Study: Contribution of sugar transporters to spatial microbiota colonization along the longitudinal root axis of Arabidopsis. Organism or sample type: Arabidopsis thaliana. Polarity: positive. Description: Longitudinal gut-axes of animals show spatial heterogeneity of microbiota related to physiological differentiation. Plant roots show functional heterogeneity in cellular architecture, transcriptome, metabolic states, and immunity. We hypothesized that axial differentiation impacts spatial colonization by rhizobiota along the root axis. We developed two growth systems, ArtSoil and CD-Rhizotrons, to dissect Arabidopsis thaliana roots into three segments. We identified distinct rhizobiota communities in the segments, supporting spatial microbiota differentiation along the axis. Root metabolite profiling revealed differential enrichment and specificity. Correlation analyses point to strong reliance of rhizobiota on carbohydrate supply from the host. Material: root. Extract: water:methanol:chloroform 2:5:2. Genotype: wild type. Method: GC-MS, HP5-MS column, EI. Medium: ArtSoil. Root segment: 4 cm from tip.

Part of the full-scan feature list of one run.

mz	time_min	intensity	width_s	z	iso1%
226.119	12.25	3.3e3	1	-	-
117.034	12.26	8.8e3	2	-	-
257.186	12.26	4.5e3	2	1	26
129.034	12.26	3.3e3	2	-	-
210.994	12.28	3.1e3	2	-	-
591.163	12.34	4.8e3	2	1	59
326.109	12.35	3.4e3	1	-	-
271.073	12.35	2.4e3	1	1	17
189.070	12.37	4.1e3	2	-	-
248.983	12.37	3.4e3	2	1	26
205.046	12.37	2.5e3	2	-	-
282.044	12.38	1.6e4	2	-	-
384.946	12.38	1.2e4	2	1	35
283.042	12.38	9.8e3	2	1	23
207.028	12.38	8.5e3	3	1	24
489.042	12.38	5.8e3	2	1	46
339.029	12.38	5.7e3	2	1	37
398.994	12.38	5.4e3	2	-	-
359.057	12.38	5.2e3	2	-	-
341.011	12.38	5.1e3	4	-	-
324.986	12.38	4.4e3	2	1	35
577.110	12.38	4.3e3	2	1	53
83.013	12.38	3.5e3	2	-	-
205.098	12.38	3.4e3	2	1	25
473.012	12.38	3.2e3	2	1	48
382.965	12.38	3.1e3	2	1	40
191.008	12.38	2.5e3	1	-	-
404.972	12.38	2.5e3	2	1	19
399.996	12.38	2.5e3	1	-	-
456.984	12.38	2.3e3	1	-	-
231.116	12.38	8.3e3	2	1	23
69.030	12.38	8.1e3	2	-	-
217.100	12.38	5.8e3	2	-	-
189.072	12.38	4.3e3	2	-	-
265.014	12.38	4.2e3	2	-	-
117.029	12.38	3.2e3	2	-	-
83.011	12.38	3.0e3	2	-	-
333.126	12.38	2.6e3	2	1	29
307.147	12.51	2.8e3	2	1	29
217.101	12.51	1.1e4	4	-	-
189.071	12.51	2.6e3	2	-	-
69.028	12.52	4.7e3	1	-	-
117.033	12.52	2.3e3	2	-	-
245.095	12.52	1.4e4	2	1	22
133.029	12.52	2.3e3	2	-	-
221.078	12.53	2.7e3	6	-	-
131.067	12.53	3.5e3	2	-	-
159.079	12.54	2.8e3	1	-	-
231.126	12.54	8.9e3	1	-	-
258.115	12.54	2.4e3	1	-	-
159.082	12.54	2.4e3	3	-	-
116.085	12.54	7.7e3	2	-	-
132.079	12.54	6.1e3	2	-	-
188.087	12.54	5.8e3	2	-	-
141.080	12.54	5.4e3	2	-	-
100.054	12.54	2.8e3	2	-	-
133.033	12.54	2.7e3	3	-	-
116.050	12.55	3.7e3	2	-	-
218.101	12.55	3.3e3	4	-	-
305.131	12.55	3.2e3	2	1	27
408.188	12.55	3.2e3	2	1	40
117.070	12.55	5.6e3	2	-	-
103.054	12.55	3.6e3	6	-	-
246.104	12.55	2.6e3	2	-	-
451.065	12.56	8.2e3	2	1	30
307.148	12.56	2.4e3	2	-	-
197.126	12.60	6.4e3	2	1	16
212.149	12.60	3.1e3	2	-	-
174.108	12.62	6.2e3	2	-	-
126.013	12.63	2.8e3	24	-	-
212.149	12.65	3.5e3	2	-	-
197.126	12.65	6.0e3	2	1	16
155.081	12.65	4.2e3	2	-	-
307.153	12.70	9.9e3	1	1	30
103.055	12.70	8.8e3	2	1	14
189.074	12.70	5.2e3	1	-	-
204.098	12.70	3.1e3	2	-	-
303.139	12.70	2.4e3	2	1	32
129.037	12.70	4.4e3	2	-	-
117.037	12.70	3.5e3	2	-	-
169.102	12.70	3.0e3	1	-	-
205.103	12.70	2.3e3	1	-	-
187.112	12.71	2.5e3	1	1	22
116.051	12.74	5.3e3	3	-	-
131.071	12.74	5.1e3	3	-	-
229.116	12.74	4.6e3	2	-	-
275.123	12.74	2.4e3	2	1	24
155.098	12.74	1.0e4	3	-	-
139.067	12.74	3.0e3	2	-	-
84.044	12.75	9.4e3	3	1	10
157.083	12.75	7.3e3	3	-	-
83.060	12.75	6.1e3	3	-	-
158.069	12.75	4.5e3	3	-	-
220.092	12.75	4.3e3	2	-	-
90.072	12.75	4.0e3	2	-	-
147.172	12.75	3.7e3	12	-	-
230.109	12.75	2.7e3	2	-	-
127.024	12.76	3.5e3	24	-	-
268.078	12.77	1.5e4	2	1	22
224.089	12.77	2.3e3	2	-	-
166.067	12.77	2.3e3	2	-	-
221.131	12.78	5.2e3	2	1	24
261.162	12.78	2.6e3	2	1	27
165.070	12.78	2.3e3	2	-	-
292.217	12.78	8.7e3	2	1	29
101.041	12.79	2.3e3	2	-	-
129.037	12.79	1.6e4	2	-	-
306.146	12.79	5.9e3	2	-	-
288.117	12.79	5.5e3	2	1	32
217.104	12.79	5.8e3	2	-	-
130.032	12.79	4.1e3	2	-	-
155.044	12.80	1.1e4	2	-	-
110.020	12.80	4.2e3	2	1	14
275.156	12.80	3.4e3	1	-	-
100.021	12.80	2.3e3	4	-	-
137.131	12.83	4.0e3	2	-	-
180.186	12.83	2.7e3	2	-	-
109.100	12.83	2.4e3	2	-	-
123.115	12.83	5.6e3	2	-	-
231.119	12.83	5.3e3	2	-	-
69.069	12.83	5.0e3	2	-	-
83.083	12.83	4.5e3	2	-	-
81.069	12.83	3.6e3	2	-	-
95.084	12.83	2.9e3	2	-	-
82.075	12.83	2.8e3	2	-	-
179.178	12.83	2.6e3	2	-	-
67.053	12.83	2.4e3	3	-	-
111.116	12.83	2.2e3	2	-	-
189.074	12.84	8.7e3	2	1	20
221.082	12.84	2.4e3	4	-	-
105.070	12.84	2.3e3	2	-	-
160.077	12.84	9.0e3	2	-	-
277.143	12.84	9.0e3	2	1	28
321.133	12.84	5.2e3	2	-	-
217.084	12.84	2.8e3	1	-	-
133.034	12.84	2.7e3	5	-	-
161.082	12.84	2.5e3	2	-	-
299.081	12.85	2.2e3	1	-	-
245.099	12.86	3.7e3	2	1	24
232.116	12.86	3.2e3	2	-	-
309.131	12.86	3.1e3	2	1	27
345.133	12.86	2.6e3	2	-	-
174.110	12.87	3.1e3	2	-	-
319.152	12.88	2.7e3	2	1	35
307.153	12.88	2.2e3	2	-	-
272.147	12.89	2.3e3	2	-	-
117.036	12.91	1.5e4	1	1	11
133.013	12.91	1.3e4	1	-	-
243.119	12.91	1.2e4	1	1	29
143.052	12.91	1.2e4	1	-	-
171.081	12.91	1.1e4	1	1	18
155.052	12.91	8.9e3	1	-	-
81.033	12.91	8.5e3	1	-	-
317.139	12.91	6.5e3	1	1	31
161.062	12.91	6.1e3	2	-	-
75.104	12.91	5.1e3	21	-	-
116.028	12.91	4.8e3	1	-	-
61.011	12.91	4.2e3	2	1	10
260.123	12.91	4.1e3	1	-	-
89.040	12.91	3.8e3	2	1	13
244.118	12.91	3.7e3	1	-	-
169.067	12.91	3.3e3	1	-	-
332.161	12.91	3.2e3	2	-	-
183.046	12.91	3.1e3	2	-	-
116.058	12.91	2.7e3	1	-	-
157.067	12.91	2.3e3	2	-	-
129.036	12.91	1.6e4	1	-	-
133.046	12.91	1.2e4	1	-	-
103.055	12.91	9.7e3	2	1	11
103.019	12.91	7.7e3	1	-	-
142.079	12.91	6.3e3	1	-	-
143.080	12.91	6.0e3	2	-	-
69.030	12.91	5.8e3	1	-	-
101.030	12.91	5.1e3	1	-	-
113.040	12.91	4.7e3	1	1	14
245.104	12.91	4.4e3	1	-	-
332.163	12.91	3.9e3	2	-	-
127.052	12.91	3.3e3	1	-	-
150.050	12.91	2.8e3	2	-	-
170.073	12.91	2.5e3	2	-	-
305.140	12.91	2.3e3	2	-	-
115.009	12.91	2.3e3	1	-	-
100.074	12.95	4.7e3	9	-	-
341.016	12.95	3.9e3	2	-	-
369.118	12.95	3.6e3	2	-	-
295.100	12.95	7.3e3	2	1	29
281.048	12.95	6.7e3	2	1	30
341.013	12.95	4.1e3	2	1	35
207.031	12.96	9.7e3	2	1	21
217.105	12.96	9.8e3	2	1	26
157.070	12.96	2.6e3	2	-	-
191.090	12.97	5.5e3	2	1	21
197.131	12.99	1.0e4	3	1	17
155.083	12.99	4.9e3	5	-	-
212.154	12.99	4.9e3	2	1	19
131.082	13.05	3.0e3	2	-	-
126.015	13.05	2.5e3	25	-	-
117.071	13.07	5.5e3	2	-	-
142.054	13.13	1.0e4	2	-	-
114.037	13.13	8.5e3	2	-	-
